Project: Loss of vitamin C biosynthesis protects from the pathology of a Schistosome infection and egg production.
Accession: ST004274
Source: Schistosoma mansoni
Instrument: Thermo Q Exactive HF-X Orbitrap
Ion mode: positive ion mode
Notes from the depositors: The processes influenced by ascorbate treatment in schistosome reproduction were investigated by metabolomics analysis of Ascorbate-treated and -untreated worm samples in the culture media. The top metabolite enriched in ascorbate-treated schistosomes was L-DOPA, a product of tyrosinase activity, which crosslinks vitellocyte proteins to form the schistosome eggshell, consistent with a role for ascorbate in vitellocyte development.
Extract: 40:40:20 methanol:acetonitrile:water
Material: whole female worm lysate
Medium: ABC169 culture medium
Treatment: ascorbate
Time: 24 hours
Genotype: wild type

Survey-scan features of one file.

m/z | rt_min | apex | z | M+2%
101.071 | 7.65 | 2.3e6 | - | -
130.050 | 7.67 | 1.9e8 | 1 | 2
84.044 | 7.67 | 6.2e7 | 1 | -
132.080 | 7.67 | 4.1e6 | - | -
148.080 | 7.69 | 1.3e7 | 1 | -
168.044 | 7.72 | 1.9e8 | 1 | -
104.107 | 7.72 | 3.6e7 | - | -
84.044 | 7.74 | 3.5e7 | - | -
118.086 | 7.74 | 2.4e7 | - | -
184.073 | 7.74 | 2.3e7 | - | -
90.055 | 7.76 | 6.4e7 | - | -
133.061 | 7.76 | 1.7e7 | - | -
335.079 | 7.76 | 5.1e6 | - | -
190.025 | 7.76 | 3.9e6 | - | -
147.076 | 7.78 | 1.7e8 | - | -
170.039 | 7.78 | 4.7e6 | - | -
90.055 | 7.80 | 4.7e7 | - | -
104.070 | 7.80 | 5.8e6 | 1 | -
664.115 | 7.82 | 3.0e7 | 1 | 4
76.039 | 7.82 | 4.1e6 | - | -
136.061 | 7.82 | 3.0e6 | 1 | -
148.060 | 7.84 | 4.0e7 | - | -
104.107 | 7.84 | 3.3e7 | - | -
212.095 | 7.84 | 3.3e7 | - | -
116.071 | 7.84 | 2.8e7 | - | -
123.055 | 7.84 | 1.9e7 | 1 | -
152.049 | 7.84 | 1.0e7 | 1 | 2
219.097 | 7.84 | 1.0e7 | 1 | -
276.118 | 7.86 | 1.8e7 | - | -
118.086 | 7.87 | 2.8e7 | - | -
84.044 | 7.87 | 2.3e7 | - | -
76.039 | 7.87 | 5.1e6 | - | -
83.060 | 7.91 | 5.0e6 | - | -
148.060 | 7.93 | 1.3e8 | 1 | -
106.050 | 7.93 | 4.3e7 | - | -
84.044 | 7.93 | 2.7e7 | - | -
118.086 | 7.95 | 2.0e7 | - | -
102.055 | 7.95 | 4.7e6 | 1 | -
106.050 | 7.97 | 5.2e7 | 1 | -
216.063 | 7.97 | 2.5e7 | 1 | -
